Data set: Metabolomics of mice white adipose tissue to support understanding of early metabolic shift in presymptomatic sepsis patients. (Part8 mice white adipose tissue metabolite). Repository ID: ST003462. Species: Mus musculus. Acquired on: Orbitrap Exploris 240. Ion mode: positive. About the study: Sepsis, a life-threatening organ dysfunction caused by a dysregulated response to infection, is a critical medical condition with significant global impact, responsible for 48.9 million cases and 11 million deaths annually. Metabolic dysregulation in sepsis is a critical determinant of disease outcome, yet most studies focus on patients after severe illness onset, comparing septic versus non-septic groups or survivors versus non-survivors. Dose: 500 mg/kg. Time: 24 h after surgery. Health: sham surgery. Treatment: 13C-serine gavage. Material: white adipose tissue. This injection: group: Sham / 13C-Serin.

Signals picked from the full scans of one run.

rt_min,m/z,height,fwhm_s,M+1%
4.28,295.066,8.6e5,4,11
4.28,138.043,5.9e5,4,5
4.28,90.055,4.0e5,4,-
4.28,175.002,2.9e5,5,8
4.28,132.065,2.1e5,4,-
4.28,236.971,2.0e5,4,-
4.28,114.055,1.3e5,6,-
4.29,86.097,4.9e5,4,-
4.29,337.004,2.5e5,5,-
4.31,288.203,6.4e5,3,11
4.31,232.129,1.3e5,3,-
4.32,73.969,3.4e5,48,-
4.32,119.959,1.9e5,116,-
4.33,382.717,1.9e5,3,43
4.33,215.994,1.7e5,4,-
4.33,193.064,1.6e5,3,-
4.34,181.026,5.2e5,3,-
4.34,148.977,1.9e5,66,-
4.35,167.091,6.2e5,5,6
4.38,118.086,1.1e6,73,-
4.38,139.050,8.2e5,3,-
4.38,121.040,4.9e5,3,-
4.38,152.107,4.7e5,8,13
4.38,206.048,2.2e5,5,11
4.38,192.102,1.1e5,3,-
4.39,262.128,1.1e6,3,15
4.39,250.080,8.0e5,4,-
4.39,200.128,5.1e5,3,11
4.39,146.118,4.4e5,8,10
4.39,364.137,1.5e5,4,-
4.39,83.060,1.2e5,18,-
4.40,219.134,1.0e6,4,12
4.40,403.230,2.8e5,3,-
4.40,246.145,2.1e5,4,-
4.40,113.048,2.1e5,4,-
4.40,266.054,1.9e5,3,-
4.40,264.101,1.5e5,4,-
4.41,123.044,5.0e5,4,-
4.41,282.006,4.0e5,3,-
4.41,147.044,4.0e5,3,-
4.41,119.049,2.4e5,3,-
4.41,269.113,2.1e5,3,-
4.41,204.063,1.8e5,4,-
4.41,162.058,1.2e5,4,-
4.42,219.080,1.3e5,2,-
4.43,656.393,5.6e5,4,-
4.43,787.470,2.5e5,4,-
4.43,787.269,2.3e5,4,-
4.43,656.727,2.2e5,3,-
4.43,562.910,1.1e5,4,-
4.43,187.108,1.1e5,3,-
4.45,656.226,4.0e5,3,75
4.45,207.080,2.7e5,3,-
4.45,656.059,2.2e5,3,-
4.45,787.671,1.8e5,4,-
4.45,233.113,1.7e5,4,-
4.45,562.623,1.7e5,3,-
4.45,562.766,1.6e5,4,-
4.45,787.068,1.1e5,3,52
4.46,239.248,1.4e5,2,-
4.46,258.181,1.2e5,3,-
4.46,377.218,1.2e5,3,-
4.47,269.161,1.0e6,4,13
4.47,258.108,5.4e5,3,-
4.47,345.224,5.2e5,4,15
4.47,104.053,3.6e5,4,-
4.47,290.182,1.8e5,3,-
4.47,310.176,1.7e5,4,-
4.47,658.562,1.5e5,3,81
4.47,658.729,1.5e5,3,70
4.47,379.387,1.1e5,2,-
4.48,236.113,1.1e6,3,12
4.48,186.076,7.3e5,3,-
4.48,126.066,3.7e5,3,-
4.48,258.095,3.5e5,4,-
4.48,126.055,2.5e5,4,-
4.48,144.065,2.1e5,5,-
4.48,261.094,1.5e5,3,-
4.48,138.055,1.4e5,3,-
4.48,168.065,1.1e5,4,-
4.49,152.057,1.2e6,4,-
4.49,348.070,5.9e5,4,-
4.49,74.060,5.3e5,8,-
4.49,374.149,1.5e5,3,-
4.49,638.361,1.1e5,3,-
4.51,388.255,5.9e5,4,-
4.51,403.230,5.4e5,3,-
4.51,260.197,3.3e5,3,-
4.51,425.910,2.2e5,3,-
4.51,217.118,1.4e5,4,-
4.51,356.193,1.3e5,2,-
4.51,318.177,1.3e5,3,-
4.51,227.102,1.2e5,4,-
4.51,208.653,1.2e5,6,-
4.52,667.078,6.0e5,3,53
4.52,331.234,4.9e5,3,-
4.52,189.073,4.6e5,11,10
4.52,130.050,2.5e5,3,-
4.52,203.178,2.3e5,2,-
4.52,87.044,1.2e5,6,-
